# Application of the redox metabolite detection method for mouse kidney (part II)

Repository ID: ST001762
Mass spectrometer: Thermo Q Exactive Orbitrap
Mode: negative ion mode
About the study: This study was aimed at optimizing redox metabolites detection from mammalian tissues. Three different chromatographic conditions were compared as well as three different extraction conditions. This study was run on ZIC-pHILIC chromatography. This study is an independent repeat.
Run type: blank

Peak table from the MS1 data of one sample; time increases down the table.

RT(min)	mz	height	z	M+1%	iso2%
14.34	344.822	2.5e4	-	-	-
14.34	415.844	2.5e4	-	-	-
14.36	147.030	3.4e4	-	-	-
14.36	355.878	2.9e4	-	-	-
14.36	384.815	2.6e4	-	-	-
14.36	432.817	2.5e4	-	-	-
14.39	317.890	5.8e4	-	-	-
14.39	194.896	5.1e4	-	-	-
14.39	122.033	3.5e4	-	-	-
14.39	428.825	3.3e4	-	-	-
14.39	322.862	3.0e4	-	-	-
14.39	254.913	2.8e4	-	-	-
14.39	227.129	2.8e4	-	-	-
14.39	322.872	2.5e4	-	-	-
14.39	500.815	2.4e4	-	-	-
14.41	388.855	4.4e4	-	-	-
14.41	72.970	3.4e4	-	-	-
14.41	111.045	2.9e4	-	-	-
14.41	240.888	2.5e4	-	-	-
14.41	476.805	2.5e4	-	-	-
14.44	164.939	5.5e4	-	-	-
14.44	238.913	4.0e4	-	-	-
14.44	304.861	3.7e4	-	-	-
14.44	410.837	3.6e4	-	-	-
14.44	352.859	3.1e4	-	-	-
14.44	125.061	2.6e4	-	-	-
14.44	232.937	2.5e4	-	-	-
14.44	412.849	2.5e4	-	-	-
14.44	464.991	2.5e4	-	-	-
14.44	446.846	2.4e4	-	-	-
14.46	119.050	4.9e4	-	-	-
14.46	157.051	4.8e4	-	-	-
14.46	436.827	4.4e4	-	-	-
14.46	426.860	4.1e4	-	-	-
14.46	160.949	3.8e4	-	-	-
14.46	460.845	3.8e4	-	-	-
14.46	137.024	3.1e4	-	-	-
14.46	288.894	3.1e4	-	-	-
14.46	265.164	3.0e4	-	-	-
14.46	328.887	2.7e4	-	-	-
14.46	247.931	2.6e4	-	-	-
14.46	221.155	2.6e4	-	-	-
14.46	320.864	2.4e4	-	-	-
14.49	234.158	3.7e4	-	-	-
14.49	141.092	3.4e4	-	-	-
14.49	428.825	3.1e4	-	-	-
14.49	282.911	2.9e4	-	-	-
14.49	254.925	2.7e4	-	-	-
14.49	335.902	2.5e4	-	-	-
14.49	287.880	2.5e4	-	-	-
14.51	149.097	5.0e4	-	-	-
14.51	235.904	4.1e4	-	-	-
14.51	310.902	4.1e4	-	-	-
14.51	291.894	4.0e4	-	-	-
14.51	182.010	3.8e4	-	-	-
14.51	221.118	3.2e4	-	-	-
14.51	240.887	3.1e4	-	-	-
14.51	249.170	2.7e4	-	-	-
14.51	510.876	2.5e4	-	-	-
14.54	227.071	4.2e4	-	-	-
14.54	255.901	3.7e4	-	-	-
14.54	350.840	3.6e4	-	-	-
14.54	420.855	2.7e4	-	-	-
14.54	369.871	2.6e4	-	-	-
14.56	107.934	5.6e4	-	-	-
14.56	220.147	4.5e4	-	-	-
14.56	294.831	4.3e4	-	-	-
14.56	450.818	3.6e4	-	-	-
14.56	273.890	2.9e4	-	-	-
14.56	298.047	2.8e4	-	-	-
14.56	134.961	2.5e4	-	-	-
14.56	442.834	2.4e4	-	-	-
14.59	234.932	5.6e4	-	-	-
14.59	356.861	3.6e4	-	-	-
14.59	107.050	3.3e4	-	-	-
14.59	274.887	3.1e4	-	-	-
14.59	254.925	2.9e4	-	-	-
14.59	154.087	2.7e4	-	-	-
14.59	315.885	2.7e4	-	-	-
14.59	221.155	2.6e4	-	-	-
14.59	348.864	2.6e4	-	-	-
14.59	394.864	2.6e4	-	-	-
14.59	238.128	2.6e4	-	-	-
14.59	292.891	2.5e4	-	-	-
14.61	150.938	5.3e4	-	-	-
14.61	197.958	4.9e4	-	-	-
14.61	141.092	3.8e4	-	-	-
14.61	240.888	3.8e4	-	-	-
14.61	127.040	3.5e4	-	-	-
14.61	392.836	3.0e4	-	-	-
14.61	254.912	2.8e4	-	-	-
14.61	235.905	2.4e4	-	-	-
14.61	330.860	2.4e4	-	-	-
14.63	291.894	3.5e4	-	-	-
14.64	111.020	3.8e4	-	-	-
14.64	344.823	3.7e4	-	-	-
14.64	300.904	3.3e4	-	-	-
14.64	498.832	3.2e4	-	-	-
14.64	520.810	3.1e4	-	-	-
14.64	269.248	3.0e4	-	-	-
14.64	224.916	3.0e4	-	-	-
14.64	227.071	2.7e4	-	-	-
14.66	110.025	4.1e4	-	-	-
14.66	122.025	3.6e4	-	-	-
14.66	280.207	3.4e4	-	-	-
14.66	169.123	3.4e4	-	-	-
14.66	155.071	3.3e4	-	-	-
14.66	282.911	3.2e4	-	-	-
14.66	168.949	2.8e4	-	-	-
14.69	223.028	5.9e4	-	-	-
14.69	134.895	5.8e4	-	-	-
14.69	398.873	2.4e4	-	-	-
14.71	196.936	4.2e4	-	-	-
14.71	259.921	3.9e4	-	-	-
14.71	294.135	3.5e4	-	-	-
14.71	234.158	3.3e4	-	-	-
14.71	292.891	2.8e4	-	-	-
14.71	321.895	2.8e4	-	-	-
14.71	299.888	2.7e4	-	-	-
14.71	438.865	2.6e4	-	-	-
14.71	262.153	2.6e4	-	-	-
14.71	265.164	2.6e4	-	-	-
14.71	432.900	2.6e4	-	-	-
14.71	247.931	2.5e4	-	-	-
14.73	238.128	2.7e4	-	-	-
14.74	145.123	5.1e4	-	-	-
14.74	102.056	4.3e4	-	-	-
14.74	371.067	3.4e4	-	-	-
14.74	115.921	3.4e4	-	-	-
14.74	72.970	3.1e4	-	-	-
14.74	274.888	3.1e4	-	-	-
14.74	340.796	2.7e4	-	-	-
14.74	380.863	2.6e4	-	-	-
14.76	197.903	5.0e4	-	-	-
14.76	113.061	4.6e4	-	-	-
14.76	169.087	4.5e4	-	-	-
14.76	299.913	3.6e4	-	-	-
14.76	304.861	3.1e4	-	-	-
14.76	251.165	2.8e4	-	-	-
14.79	113.024	5.0e4	-	-	-
14.79	155.071	3.9e4	-	-	-
14.79	220.147	3.2e4	-	-	-
14.79	240.888	3.0e4	-	-	-
14.79	221.182	3.0e4	-	-	-
14.79	431.030	2.9e4	-	-	-
14.79	282.252	2.9e4	-	-	-
14.79	260.880	2.8e4	-	-	-
14.79	322.862	2.4e4	-	-	-
14.79	233.191	2.4e4	-	-	-
14.81	197.958	4.0e4	-	-	-
14.81	460.846	4.0e4	-	-	-
14.81	370.869	3.5e4	-	-	-
14.84	238.913	4.9e4	-	-	-
14.84	319.899	3.7e4	-	-	-
14.84	328.888	3.6e4	-	-	-
14.84	450.818	3.4e4	-	-	-
14.84	288.894	3.4e4	-	-	-
14.84	260.849	3.0e4	-	-	-
14.84	476.807	2.9e4	-	-	-
14.84	355.878	2.6e4	-	-	-
14.84	300.904	2.6e4	-	-	-
14.86	284.867	5.3e4	-	-	-
14.86	99.045	5.2e4	-	-	-
14.86	157.051	4.9e4	-	-	-
14.86	234.932	4.7e4	-	-	-
14.86	297.917	4.6e4	-	-	-
14.86	170.028	3.6e4	-	-	-
14.86	273.890	3.5e4	-	-	-
14.86	318.888	3.5e4	-	-	-
14.86	282.911	3.4e4	-	-	-
14.86	348.883	3.4e4	-	-	-
14.86	282.252	3.0e4	-	-	-
14.86	297.153	3.0e4	-	-	-
14.86	428.825	2.8e4	-	-	-
14.86	187.098	2.8e4	-	-	-
14.86	384.814	2.6e4	-	-	-
14.86	254.912	2.5e4	-	-	-
14.86	228.205	2.4e4	-	-	-
14.89	150.938	5.8e4	-	-	-
14.89	159.894	5.2e4	-	-	-
14.89	131.035	5.1e4	-	-	-
14.89	127.076	4.3e4	-	-	-
14.89	344.822	3.4e4	-	-	-
14.89	182.009	3.3e4	-	-	-
14.89	254.926	3.1e4	-	-	-
14.89	248.927	2.8e4	-	-	-
14.89	464.991	2.7e4	-	-	-
14.89	127.040	2.5e4	-	-	-
14.89	431.030	2.4e4	-	-	-
14.91	315.894	5.7e4	-	-	-
14.91	330.922	4.8e4	-	-	-
14.91	128.997	4.3e4	-	-	-
14.91	420.855	3.6e4	-	-	-
14.91	350.839	3.6e4	-	-	-
14.91	408.900	3.5e4	-	-	-
14.91	370.843	3.0e4	-	-	-
14.91	252.944	2.8e4	-	-	-
14.91	96.988	2.8e4	-	-	-
14.91	510.877	2.7e4	-	-	-
14.91	337.797	2.6e4	-	-	-
14.94	256.846	4.7e4	-	-	-
14.94	255.901	3.6e4	-	-	-
14.94	72.970	3.0e4	-	-	-
14.94	520.810	2.9e4	-	-	-
14.94	300.904	2.6e4	-	-	-
14.94	310.902	2.5e4	-	-	-
14.94	235.904	2.5e4	-	-	-
14.96	213.186	4.8e4	-	-	-
14.96	88.040	3.1e4	-	-	-
14.96	442.833	3.0e4	-	-	-
14.96	227.071	2.7e4	-	-	-
14.96	235.953	2.6e4	-	-	-
14.96	334.798	2.6e4	-	-	-
14.96	154.087	2.6e4	-	-	-
14.96	292.192	2.6e4	-	-	-
14.96	262.153	2.4e4	-	-	-
14.98	96.985	4.9e4	-	-	-
14.98	378.857	3.1e4	-	-	-
14.98	297.917	3.0e4	-	-	-
14.98	236.174	3.0e4	-	-	-
14.98	450.832	2.9e4	-	-	-
14.98	122.033	2.9e4	-	-	-
15.01	146.025	4.3e4	-	-	-
15.01	450.818	3.8e4	-	-	-
15.01	298.047	3.3e4	-	-	-
15.01	228.205	3.1e4	-	-	-
15.01	260.849	3.1e4	-	-	-
15.01	291.894	3.0e4	-	-	-
15.01	234.158	2.9e4	-	-	-
15.01	251.165	2.8e4	-	-	-
15.01	388.892	2.4e4	-	-	-
15.03	390.832	4.4e4	-	-	-
15.03	160.936	3.8e4	-	-	-
15.03	340.796	3.4e4	-	-	-
15.03	221.155	3.2e4	-	-	-
15.03	358.881	3.2e4	-	-	-
15.03	252.944	2.9e4	-	-	-
15.03	234.945	2.8e4	-	-	-
15.03	254.926	2.6e4	-	-	-
15.06	278.850	5.6e4	-	-	-
15.06	145.123	4.6e4	-	-	-
15.06	426.860	4.6e4	-	-	-
15.06	194.082	4.4e4	-	-	-
15.06	328.888	3.5e4	-	-	-
15.06	282.911	3.4e4	-	-	-
15.06	110.025	3.4e4	-	-	-
15.06	316.882	3.3e4	-	-	-
15.06	259.921	2.7e4	-	-	-
15.06	350.840	2.7e4	-	-	-
15.06	269.249	2.7e4	-	-	-
15.08	148.962	5.1e4	-	-	-
15.08	160.949	4.5e4	-	-	-
15.08	128.997	3.7e4	-	-	-
15.08	280.207	3.5e4	-	-	-
15.08	219.940	2.8e4	-	-	-
15.08	273.890	2.5e4	-	-	-
15.08	370.843	2.4e4	-	-	-
15.10	278.881	4.0e4	-	-	-
15.11	197.903	5.7e4	-	-	-
15.11	292.892	4.8e4	-	-	-
15.11	207.139	4.2e4	-	-	-
15.11	304.861	3.6e4	-	-	-
15.11	294.831	3.2e4	-	-	-
15.11	297.153	3.0e4	-	-	-
15.11	245.875	2.7e4	-	-	-
15.11	302.866	2.6e4	-	-	-
15.13	259.920	3.9e4	-	-	-
15.13	115.921	3.4e4	-	-	-
15.13	150.002	3.3e4	-	-	-
15.13	256.846	3.1e4	-	-	-
15.13	255.918	3.0e4	-	-	-
15.13	163.076	2.6e4	-	-	-
15.13	355.879	2.5e4	-	-	-
15.13	160.893	2.5e4	-	-	-
15.13	291.894	2.4e4	-	-	-
15.16	166.023	5.2e4	-	-	-
15.16	410.825	4.5e4	-	-	-
15.16	294.135	4.3e4	-	-	-
15.16	236.174	2.5e4	-	-	-
15.18	85.012	4.4e4	-	-	-
15.18	319.899	4.1e4	-	-	-
15.18	362.866	3.6e4	-	-	-
15.18	159.066	3.1e4	-	-	-
15.18	122.033	2.5e4	-	-	-
15.21	103.999	5.0e4	-	-	-
15.21	157.051	4.1e4	-	-	-
15.21	122.025	3.4e4	-	-	-
15.21	446.848	3.0e4	-	-	-
15.21	428.825	3.0e4	-	-	-
15.21	460.846	2.8e4	-	-	-
15.21	274.887	2.6e4	-	-	-
15.23	352.858	3.5e4	-	-	-
15.23	194.082	4.5e4	-	-	-
15.23	117.056	3.7e4	-	-	-
15.23	182.009	3.2e4	-	-	-
15.23	238.128	3.1e4	-	-	-
15.23	476.806	3.0e4	-	-	-
15.23	235.954	3.0e4	-	-	-
15.23	265.164	2.8e4	-	-	-
15.23	398.873	2.8e4	-	-	-
15.23	316.882	2.6e4	-	-	-
15.23	292.192	2.6e4	-	-	-
15.23	254.926	2.6e4	-	-	-
15.23	275.935	2.5e4	-	-	-
15.23	355.878	2.4e4	-	-	-
15.26	156.955	5.9e4	-	-	-
15.26	235.904	4.3e4	-	-	-
15.26	234.945	3.9e4	-	-	-
15.26	300.904	3.6e4	-	-	-
15.26	259.921	3.5e4	-	-	-
15.26	322.862	3.2e4	-	-	-
15.26	137.024	3.2e4	-	-	-
15.26	240.887	3.0e4	-	-	-
15.26	277.144	2.7e4	-	-	-
15.26	249.171	2.7e4	-	-	-
15.26	227.072	2.5e4	-	-	-
15.26	320.864	2.4e4	-	-	-
15.28	96.985	5.4e4	-	-	-
15.28	141.092	4.1e4	-	-	-
15.28	114.020	3.8e4	-	-	-
15.28	219.940	3.3e4	-	-	-
15.28	223.076	3.1e4	-	-	-
15.28	252.944	3.0e4	-	-	-
15.28	282.252	2.9e4	-	-	-
15.28	328.888	2.7e4	-	-	-
15.28	344.823	2.6e4	-	-	-
15.28	340.796	2.6e4	-	-	-
15.31	86.025	4.0e4	-	-	-
15.31	255.900	3.9e4	-	-	-
15.31	260.848	3.3e4	-	-	-
15.31	422.837	2.9e4	-	-	-
15.31	213.143	2.9e4	-	-	-
15.31	440.860	2.8e4	-	-	-
15.31	227.129	2.5e4	-	-	-
15.31	350.839	2.5e4	-	-	-
15.31	372.877	2.4e4	-	-	-
15.33	127.076	4.4e4	-	-	-
15.33	185.082	4.0e4	-	-	-
15.33	238.913	4.0e4	-	-	-
15.33	241.145	3.9e4	-	-	-
15.33	206.937	2.8e4	-	-	-
15.33	428.825	2.7e4	-	-	-
15.33	221.155	2.5e4	-	-	-
15.36	113.061	5.5e4	-	-	-
15.36	172.917	4.8e4	-	-	-
15.36	197.987	4.1e4	-	-	-
15.36	155.071	4.0e4	-	-	-
15.36	371.067	3.9e4	-	-	-
15.36	137.941	3.6e4	-	-	-
15.36	134.895	3.2e4	-	-	-
15.36	185.118	3.2e4	-	-	-
15.36	291.894	2.9e4	-	-	-
15.36	232.937	2.8e4	-	-	-
15.36	304.861	2.6e4	-	-	-
15.36	412.849	2.4e4	-	-	-
15.38	134.047	5.8e4	-	-	-
15.38	107.934	5.5e4	-	-	-
15.38	137.024	5.2e4	-	-	-
15.38	147.030	4.6e4	-	-	-
15.38	436.827	3.8e4	-	-	-
15.38	321.895	3.4e4	-	-	-
15.38	222.910	3.1e4	-	-	-
15.38	254.925	3.0e4	-	-	-
15.38	378.857	2.7e4	-	-	-
15.38	355.878	2.7e4	-	-	-
15.38	236.105	2.6e4	-	-	-
15.38	392.834	2.5e4	-	-	-
15.41	162.893	4.3e4	-	-	-
15.41	213.186	4.2e4	-	-	-
15.41	288.894	3.9e4	-	-	-
15.41	221.182	3.7e4	-	-	-
15.41	234.158	3.6e4	-	-	-
15.41	223.134	3.1e4	-	-	-
15.41	292.192	2.8e4	-	-	-
15.41	178.096	2.6e4	-	-	-
15.41	221.155	2.6e4	-	-	-
15.43	220.147	4.2e4	-	-	-
15.43	300.904	4.0e4	-	-	-
15.43	460.844	3.2e4	-	-	-
15.43	294.831	2.8e4	-	-	-
15.43	362.866	2.8e4	-	-	-
15.46	312.902	3.8e4	-	-	-
15.46	160.936	3.6e4	-	-	-
15.46	280.207	3.3e4	-	-	-
15.46	320.865	3.1e4	-	-	-
15.46	274.887	2.9e4	-	-	-
15.46	127.040	2.9e4	-	-	-
15.46	122.025	2.9e4	-	-	-
15.46	356.862	2.8e4	-	-	-
15.46	223.077	2.7e4	-	-	-
15.46	111.045	2.6e4	-	-	-
15.48	235.904	4.2e4	-	-	-
15.48	370.843	3.5e4	-	-	-
15.48	315.885	3.5e4	-	-	-
15.48	299.913	2.8e4	-	-	-
15.48	380.863	2.4e4	-	-	-
15.48	186.115	2.4e4	-	-	-
15.48	446.849	2.4e4	-	-	-
15.51	115.004	5.1e4	-	-	-
15.51	252.944	4.4e4	-	-	-
